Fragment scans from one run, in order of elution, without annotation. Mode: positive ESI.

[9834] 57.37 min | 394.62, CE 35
#ProductMz|Abundance %
137.18|13
190.90|16
223.20|13
235.19|11
275.32|11
279.22|13
281.06|11
293.07|11
305.35|30
315.32|10
334.85|22
337.26|14
341.21|29
345.24|11
358.98|30
376.17|77
377.36|100
378.22|12

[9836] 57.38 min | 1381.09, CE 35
#ProductMz|Abundance %
555.50|23
966.64|14
1334.67|100

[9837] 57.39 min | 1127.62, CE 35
#ProductMz|Abundance %
776.54|32
1052.79|35
1108.98|100
1127.25|33

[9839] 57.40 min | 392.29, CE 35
#ProductMz|Abundance %
135.07|14
148.98|100
150.29|17
166.93|15
168.27|15
195.16|55
196.15|20
215.21|21
243.26|49
258.16|31
260.02|39
279.03|50
280.06|95
343.43|41
357.44|11
375.08|16

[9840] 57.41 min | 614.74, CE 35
#ProductMz|Abundance %
320.10|30
395.42|29
408.28|22
439.72|68
485.58|62
502.02|20
534.09|23
555.46|24
557.82|34
560.07|18
570.61|18
573.73|54
576.49|26
596.22|100
597.00|17
597.84|30
611.01|53
614.74|58

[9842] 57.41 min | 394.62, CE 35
#ProductMz|Abundance %
144.64|11
156.84|12
179.92|14
181.21|16
253.22|22
281.28|12
296.13|10
323.58|10
337.13|13
339.19|10
341.37|9
352.73|12
358.35|9
359.19|23
371.66|14
376.20|29
377.34|100
394.91|13

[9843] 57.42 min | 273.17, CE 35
#ProductMz|Abundance %
129.84|10
159.04|18
212.74|4
241.90|12
243.16|28
253.17|8
255.14|100
273.16|22

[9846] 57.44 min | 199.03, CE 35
#ProductMz|Abundance %
82.11|5
83.14|24
96.73|7
106.76|8
109.14|5
111.17|13
121.00|33
125.15|23
129.20|12
134.91|6
157.81|100
163.09|9
164.27|3
181.18|59

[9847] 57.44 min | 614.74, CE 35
#ProductMz|Abundance %
169.66|38
284.88|52
434.10|92
495.24|26
497.96|77
560.97|49
577.90|30
584.68|100

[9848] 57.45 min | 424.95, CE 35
#ProductMz|Abundance %
178.96|10
195.99|9
205.25|20
218.85|52
238.95|25
279.25|28
320.95|28
331.46|11
337.22|11
353.48|9
366.04|52
373.15|11
374.93|10
379.61|37
389.51|25
407.23|100

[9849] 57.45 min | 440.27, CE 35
#ProductMz|Abundance %
126.97|16
159.41|17
178.19|19
226.40|52
237.02|31
241.41|16
286.76|20
296.35|30
300.44|19
329.12|24
330.43|54
352.26|34
369.11|21
390.36|16
398.87|73
405.10|100
422.31|22
423.07|34

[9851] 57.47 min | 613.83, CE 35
#ProductMz|Abundance %
295.31|24
299.84|15
346.23|15
399.03|17
425.62|14
442.70|19
499.64|17
515.55|26
518.07|10
521.79|13
556.22|100
570.11|13
577.20|11
578.05|27
590.14|24
595.09|51
605.01|14
613.89|20

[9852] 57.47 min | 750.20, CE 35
#ProductMz|Abundance %
442.58|45
667.30|100

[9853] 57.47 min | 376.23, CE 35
#ProductMz|Abundance %
151.06|14
165.14|13
166.84|26
188.82|18
221.19|9
223.19|10
288.88|9
289.64|15
305.18|12
312.91|9
317.24|13
318.14|11
327.26|66
333.35|26
341.06|100
345.26|14
358.27|65
359.08|35

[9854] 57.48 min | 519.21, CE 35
#ProductMz|Abundance %
351.23|20
412.16|100
456.21|27
458.75|63
488.98|16
489.61|66
490.95|25
500.86|62
502.67|41

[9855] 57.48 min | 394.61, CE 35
#ProductMz|Abundance %
147.02|7
156.93|7
169.11|8
179.02|8
213.04|13
228.86|7
245.16|14
324.45|8
335.16|17
338.07|9
349.30|17
351.14|12
359.00|25
362.89|12
366.90|7
375.71|13
376.57|22
377.37|100

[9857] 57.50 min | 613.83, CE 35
#ProductMz|Abundance %
381.40|28
482.09|47
505.28|37
557.52|24
577.65|73
581.01|66
590.91|100

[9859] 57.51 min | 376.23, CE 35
#ProductMz|Abundance %
132.96|8
153.21|14
182.98|8
235.25|20
239.15|20
249.14|15
305.08|26
309.36|29
313.06|19
322.87|16
326.88|69
332.99|9
334.82|26
339.23|9
341.11|100
358.38|63
359.15|50
376.36|9

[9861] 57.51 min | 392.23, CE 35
#ProductMz|Abundance %
106.10|31
148.95|77
149.99|71
168.04|66
201.16|29
259.82|19
260.90|17
261.73|35
279.09|30
279.69|77
285.44|18
287.49|15
341.23|15
343.27|26
356.37|50
357.23|39
374.86|100
375.68|39

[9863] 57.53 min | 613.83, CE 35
#ProductMz|Abundance %
275.62|17
323.05|36
420.12|58
463.90|44
523.19|25
532.12|44
562.00|100
567.90|57
578.01|37

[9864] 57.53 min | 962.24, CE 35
#ProductMz|Abundance %
887.61|100

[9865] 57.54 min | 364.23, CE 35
#ProductMz|Abundance %
112.91|11
162.92|6
181.05|9
203.19|5
239.50|19
250.99|24
259.27|41
301.39|16
323.10|15
328.87|33
341.85|8
346.24|67
347.15|100

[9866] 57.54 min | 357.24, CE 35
#ProductMz|Abundance %
155.16|2
211.32|2
225.30|2
245.07|3
249.31|2
255.34|1
281.15|2
296.50|3
297.22|3
303.99|1
311.25|2
313.03|2
314.50|2
316.01|13
321.21|16
339.25|100
340.25|1
348.29|2

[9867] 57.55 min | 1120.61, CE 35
#ProductMz|Abundance %
527.62|100
601.02|53
666.09|68
970.44|34
1010.85|20
1085.86|42
1102.20|29
1102.94|35

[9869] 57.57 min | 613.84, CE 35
#ProductMz|Abundance %
283.33|37
343.61|14
369.20|31
436.24|42
462.67|29
481.38|40
516.51|30
521.13|39
525.56|29
559.23|46
570.01|17
576.98|26
585.11|100
592.83|26
595.21|61
599.01|25

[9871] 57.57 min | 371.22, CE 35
#ProductMz|Abundance %
132.86|5
145.02|3
173.20|9
221.68|6
239.61|3
241.08|14
251.34|3
255.34|7
259.10|7
283.14|4
309.31|8
320.27|5
335.08|17
336.25|3
352.46|26
353.21|100
354.72|9
362.59|3

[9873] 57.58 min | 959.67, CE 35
#ProductMz|Abundance %
802.21|32
847.76|15
892.52|80
893.75|36
909.17|100
913.70|12
916.34|10

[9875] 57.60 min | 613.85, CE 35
#ProductMz|Abundance %
366.62|21
395.27|10
488.22|14
547.01|22
553.65|23
556.39|26
577.74|9
583.01|90
590.25|9
591.03|12
594.94|50
596.16|100
596.92|20
605.56|36

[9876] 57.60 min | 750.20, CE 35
#ProductMz|Abundance %
350.74|41
618.59|33
624.82|100
637.30|30
712.13|21

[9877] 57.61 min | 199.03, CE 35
#ProductMz|Abundance %
71.21|24
80.97|22
82.84|39
84.92|28
95.17|31
97.00|32
100.14|24
101.06|18
107.03|28
110.53|17
121.02|23
124.04|19
124.90|54
127.85|15
156.15|41
158.02|100
163.10|39
181.08|91

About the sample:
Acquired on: LTQ-FT (Thermo Fisher Scientific)
Sample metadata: blank injection
Title: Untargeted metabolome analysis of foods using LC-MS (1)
